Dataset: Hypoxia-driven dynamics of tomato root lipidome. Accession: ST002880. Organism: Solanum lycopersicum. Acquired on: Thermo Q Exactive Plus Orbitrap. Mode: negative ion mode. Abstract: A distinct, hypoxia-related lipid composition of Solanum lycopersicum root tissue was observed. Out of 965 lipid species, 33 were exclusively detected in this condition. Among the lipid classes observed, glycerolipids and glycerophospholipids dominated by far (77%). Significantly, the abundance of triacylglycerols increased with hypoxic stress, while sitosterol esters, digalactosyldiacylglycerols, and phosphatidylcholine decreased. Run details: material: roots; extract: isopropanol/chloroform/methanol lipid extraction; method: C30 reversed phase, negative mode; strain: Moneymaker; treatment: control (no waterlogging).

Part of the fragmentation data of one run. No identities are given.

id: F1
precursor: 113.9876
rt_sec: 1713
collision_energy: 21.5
mz_values: [59.049,68.994,69.998,97.930,113.988]
intensity_values: [57,1000,869,88,125]

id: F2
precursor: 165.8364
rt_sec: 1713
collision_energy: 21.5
mz_values: [57.974,134.006,165.836]
intensity_values: [56,60,1000]

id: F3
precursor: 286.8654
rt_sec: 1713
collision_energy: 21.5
mz_values: [70.072,112.984,160.888,254.875]
intensity_values: [172,154,97,1000]

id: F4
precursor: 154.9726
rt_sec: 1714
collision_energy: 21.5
mz_values: [58.990,60.986,68.994,112.984]
intensity_values: [111,263,183,1000]

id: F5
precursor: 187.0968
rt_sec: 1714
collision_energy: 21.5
mz_values: [57.974,99.924,115.919,125.096,126.099,142.897,143.070,143.898,158.892,159.893,169.086,187.097]
intensity_values: [35,31,29,469,41,331,27,423,500,644,36,1000]

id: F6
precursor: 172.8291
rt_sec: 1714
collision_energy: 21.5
mz_values: [59.012,76.957,78.953,111.080,112.984,127.112,128.880,129.054,129.090,129.878,155.886,156.894,172.830]
intensity_values: [22,21,32,267,65,15,22,20,17,35,19,22,1000]

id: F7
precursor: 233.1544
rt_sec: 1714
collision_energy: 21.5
mz_values: [83.049,97.064,112.984,137.003,138.999,157.885,158.892,158.931,159.065,159.893,176.941,188.942,200.866,200.939,201.863,201.941,201.957,233.153]
intensity_values: [19,11,89,17,258,11,15,11,41,11,14,51,32,57,12,50,11,1000]

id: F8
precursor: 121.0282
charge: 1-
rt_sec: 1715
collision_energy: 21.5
mz_values: [68.979,94.028,121.028]
intensity_values: [646,72,1000]

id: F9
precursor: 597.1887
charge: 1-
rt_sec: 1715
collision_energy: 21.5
mz_values: [100.932,112.984,115.919,158.974]
intensity_values: [165,129,504,1000]

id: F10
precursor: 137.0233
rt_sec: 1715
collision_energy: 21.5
mz_values: [93.033,98.099,108.020,137.023]
intensity_values: [818,59,90,1000]

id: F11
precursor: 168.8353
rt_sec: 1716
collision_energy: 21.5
mz_values: [71.012,71.049,97.064,100.966,125.059,125.096,134.864,168.835]
intensity_values: [14,31,32,19,33,326,16,1000]

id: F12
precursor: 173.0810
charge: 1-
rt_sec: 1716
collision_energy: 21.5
mz_values: [59.012,76.957,78.953,111.080,112.984,116.927,127.111,129.054,129.091,129.878,155.070,155.885,156.893,173.081]
intensity_values: [54,72,71,539,172,24,42,50,59,233,36,22,32,1000]

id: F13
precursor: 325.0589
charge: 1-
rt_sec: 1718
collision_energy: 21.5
mz_values: [162.025,163.033,230.881,307.221,325.059]
intensity_values: [318,150,17,15,1000]

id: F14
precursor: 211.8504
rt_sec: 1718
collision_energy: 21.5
mz_values: [118.923,179.858,180.858,211.848]
intensity_values: [59,1000,450,168]

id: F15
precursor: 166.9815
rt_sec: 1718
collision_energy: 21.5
mz_values: [110.092,123.044,123.080,124.990,132.867,166.981]
intensity_values: [20,27,33,25,43,1000]

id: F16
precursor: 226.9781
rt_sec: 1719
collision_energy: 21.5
mz_values: [68.994,112.984]
intensity_values: [69,1000]

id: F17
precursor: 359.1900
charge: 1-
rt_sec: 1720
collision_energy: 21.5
mz_values: [112.984,190.888,222.879,233.165,240.057,268.122,295.182]
intensity_values: [1000,587,596,934,437,425,884]

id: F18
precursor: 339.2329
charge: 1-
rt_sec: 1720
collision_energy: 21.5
mz_values: [163.112,339.233]
intensity_values: [38,1000]

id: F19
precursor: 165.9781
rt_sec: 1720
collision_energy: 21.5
mz_values: [57.975,134.005,165.978]
intensity_values: [7,9,1000]

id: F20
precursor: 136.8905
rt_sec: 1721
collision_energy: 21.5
mz_values: [60.066,93.033,131.099,136.890]
intensity_values: [19,249,22,1000]

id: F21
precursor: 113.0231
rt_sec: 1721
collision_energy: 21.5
mz_values: [68.994]
intensity_values: [1000]

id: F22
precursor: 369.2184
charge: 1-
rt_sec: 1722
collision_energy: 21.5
mz_values: [69.037,83.005,112.984,232.986,233.166,295.181,308.238]
intensity_values: [1000,42,57,79,607,862,47]

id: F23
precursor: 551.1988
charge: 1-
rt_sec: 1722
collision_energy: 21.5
mz_values: [68.994,112.984]
intensity_values: [104,1000]

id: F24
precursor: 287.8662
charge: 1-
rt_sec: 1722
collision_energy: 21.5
mz_values: [161.888,255.876]
intensity_values: [109,1000]

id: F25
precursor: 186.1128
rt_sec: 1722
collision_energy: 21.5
mz_values: [115.919,125.096,139.888,142.897,158.892,186.113]
intensity_values: [36,581,25,264,372,1000]

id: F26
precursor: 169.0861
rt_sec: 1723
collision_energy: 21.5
mz_values: [70.057,70.061,71.049,97.064,125.060,125.096,134.864,139.031,169.086]
intensity_values: [232,131,97,94,114,1000,101,42,450]

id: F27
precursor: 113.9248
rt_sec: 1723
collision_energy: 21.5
mz_values: [59.049,68.994,69.998,70.028,97.930,113.925]
intensity_values: [51,1000,753,50,81,419]

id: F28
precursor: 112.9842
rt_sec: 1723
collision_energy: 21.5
mz_values: [68.994,112.984]
intensity_values: [1000,82]

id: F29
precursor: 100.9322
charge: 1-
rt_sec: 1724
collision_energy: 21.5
mz_values: [57.033,69.914,83.113,100.932]
intensity_values: [25,182,15,1000]

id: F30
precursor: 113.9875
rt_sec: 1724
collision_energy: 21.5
mz_values: [57.033,59.049,68.994,69.998,97.930,113.988]
intensity_values: [57,45,1000,898,49,183]

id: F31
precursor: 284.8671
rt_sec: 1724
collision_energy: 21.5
mz_values: [112.984,158.890,252.877,284.867]
intensity_values: [59,116,1000,45]

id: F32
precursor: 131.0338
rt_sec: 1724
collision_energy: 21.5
mz_values: [85.064,87.044,97.033,99.924,113.925,119.930,131.034]
intensity_values: [327,1000,134,453,727,136,747]

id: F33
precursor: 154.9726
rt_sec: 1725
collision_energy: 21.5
mz_values: [58.990,60.986,68.994,112.984]
intensity_values: [124,272,177,1000]

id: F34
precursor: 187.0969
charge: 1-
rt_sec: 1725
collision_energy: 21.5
mz_values: [57.974,99.924,115.919,125.096,126.099,142.897,143.070,143.898,158.892,159.893,187.097]
intensity_values: [24,24,35,496,24,234,22,276,358,435,1000]

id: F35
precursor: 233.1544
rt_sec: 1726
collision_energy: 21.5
mz_values: [83.049,97.064,112.984,137.003,138.999,157.884,158.929,159.065,188.942,200.865,200.939,201.864,201.940,233.153]
intensity_values: [17,17,81,23,304,18,14,32,69,27,51,24,68,1000]

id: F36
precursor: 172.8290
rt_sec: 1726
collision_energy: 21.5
mz_values: [59.012,70.950,76.957,78.953,111.080,112.984,128.880,129.054,129.091,129.878,155.887,156.894,172.830]
intensity_values: [21,55,33,56,311,76,18,24,27,32,13,27,1000]

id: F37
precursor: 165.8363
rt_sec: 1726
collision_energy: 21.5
mz_values: [57.975,134.005,165.836]
intensity_values: [60,88,1000]

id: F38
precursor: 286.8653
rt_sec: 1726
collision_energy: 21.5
mz_values: [112.985,160.888,254.875]
intensity_values: [81,112,1000]

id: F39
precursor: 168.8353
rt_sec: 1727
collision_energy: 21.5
mz_values: [71.049,97.064,100.966,123.080,125.059,125.096,134.864,168.835]
intensity_values: [27,44,17,24,41,381,30,1000]

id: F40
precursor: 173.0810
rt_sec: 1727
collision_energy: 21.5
mz_values: [59.012,76.957,78.953,100.966,111.080,112.984,128.880,129.055,129.091,129.878,156.894,173.081]
intensity_values: [49,71,70,33,578,153,34,42,50,215,30,1000]
